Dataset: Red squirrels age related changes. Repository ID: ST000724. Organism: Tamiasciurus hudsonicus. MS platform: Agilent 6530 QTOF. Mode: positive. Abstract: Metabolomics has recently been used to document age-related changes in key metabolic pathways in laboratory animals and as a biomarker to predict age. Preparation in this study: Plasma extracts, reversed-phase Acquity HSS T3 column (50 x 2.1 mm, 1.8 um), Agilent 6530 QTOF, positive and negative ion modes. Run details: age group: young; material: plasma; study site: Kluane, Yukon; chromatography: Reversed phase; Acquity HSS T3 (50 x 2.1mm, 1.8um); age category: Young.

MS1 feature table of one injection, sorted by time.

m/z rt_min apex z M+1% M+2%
135.117 13.19 3.4e3 - - -
523.299 13.23 5.2e3 - - -
542.807 13.24 9.0e3 2 49 -
545.288 13.25 1.6e4 2 52 -
202.144 13.28 7.5e3 - - -
245.073 13.28 6.5e3 - - -
224.127 13.29 9.1e3 - - -
141.063 13.29 4.3e3 - - -
166.087 13.31 7.1e3 - - -
177.090 13.32 4.0e3 - - -
155.108 13.32 3.5e3 - - -
143.961 13.34 5.2e3 - - -
237.114 13.34 4.1e3 - - -
428.232 13.35 1.6e4 2 43 -
425.753 13.35 1.6e4 2 40 -
406.250 13.35 9.8e3 2 45 -
417.240 13.35 8.1e3 2 39 -
492.254 13.35 6.0e3 2 44 -
414.764 13.35 4.7e3 2 39 -
489.776 13.35 3.8e3 2 47 -
423.276 13.35 3.6e3 2 46 -
399.164 13.39 4.3e3 1 19 -
221.119 13.42 3.4e3 1 22 -
456.773 13.45 8.0e3 2 47 -
448.258 13.46 1.9e4 2 42 -
459.250 13.46 1.5e4 2 49 -
501.228 13.46 4.9e3 2 39 -
319.155 13.46 4.0e3 3 48 -
465.286 13.46 8.3e3 2 47 -
287.177 13.49 4.0e3 1 25 -
226.106 13.49 3.4e3 - - -
605.665 13.50 6.5e3 3 114 -
564.819 13.51 1.5e4 2 56 -
545.308 13.52 9.6e3 - - -
556.307 13.52 4.2e3 2 56 -
389.230 13.57 3.8e3 1 27 -
97.969 13.58 5.9e3 - - -
542.807 13.58 3.1e3 1 21 -
383.185 13.59 6.2e3 1 32 -
361.202 13.60 2.0e4 1 25 5
253.142 13.60 6.1e3 1 16 -
374.201 13.62 3.2e3 1 34 -
308.222 13.64 9.2e3 - - -
285.224 13.64 3.2e3 - - -
514.266 13.65 4.2e3 2 40 -
197.115 13.66 6.5e3 - - -
511.789 13.66 3.4e3 2 58 -
450.245 13.66 1.3e4 2 47 -
428.262 13.66 7.0e3 2 56 -
439.253 13.66 5.8e3 2 58 -
436.776 13.66 3.6e3 2 42 -
447.765 13.67 1.2e4 2 50 -
537.267 13.68 8.5e3 1 30 -
303.232 13.68 6.4e3 1 21 -
183.138 13.68 5.8e3 1 17 -
223.131 13.69 1.3e4 - - -
214.090 13.69 7.3e3 - - -
165.124 13.69 3.4e3 - - -
236.071 13.70 1.1e4 - - -
586.149 13.71 4.9e3 1 36 21
383.172 13.71 7.1e3 - - -
253.068 13.71 4.3e3 - - -
339.092 13.72 9.1e3 1 23 -
235.028 13.72 6.6e3 - - -
190.563 13.72 6.6e3 2 30 -
136.043 13.72 5.9e3 - - -
357.127 13.72 4.6e3 1 27 -
271.081 13.72 3.1e3 - - -
246.022 13.73 1.8e4 - - -
230.050 13.73 1.5e4 1 16 -
151.076 13.73 1.3e4 1 11 -
277.041 13.73 1.2e4 1 16 6
97.989 13.73 8.4e3 - - -
380.119 13.73 8.2e3 - - -
139.019 13.73 5.5e3 - - -
357.130 13.73 5.0e3 1 25 -
396.090 13.73 4.7e3 - - -
276.055 13.73 4.3e3 - - -
355.060 13.73 3.2e3 - - -
287.049 13.74 7.0e3 1 21 -
189.022 13.74 4.5e3 - - -
535.252 13.74 4.1e3 1 32 -
289.052 13.74 3.9e3 1 25 47
477.248 13.74 3.6e3 - - -
281.137 13.75 9.0e3 1 16 -
961.517 13.75 4.4e3 1 54 -
470.272 13.76 1.5e4 2 51 -
169.122 13.76 7.2e3 1 14 -
127.112 13.76 5.1e3 - - -
109.101 13.76 4.1e3 - - -
295.156 13.76 3.2e3 - - -
481.263 13.76 1.1e4 2 50 -
487.300 13.76 6.6e3 2 48 -
478.786 13.76 5.8e3 2 58 -
586.301 13.76 3.7e3 - - -
333.829 13.76 3.4e3 - - -
487.297 13.77 6.0e3 2 53 -
575.840 13.77 3.4e3 2 50 -
567.322 13.78 1.4e4 2 59 -
578.320 13.78 5.6e3 2 61 -
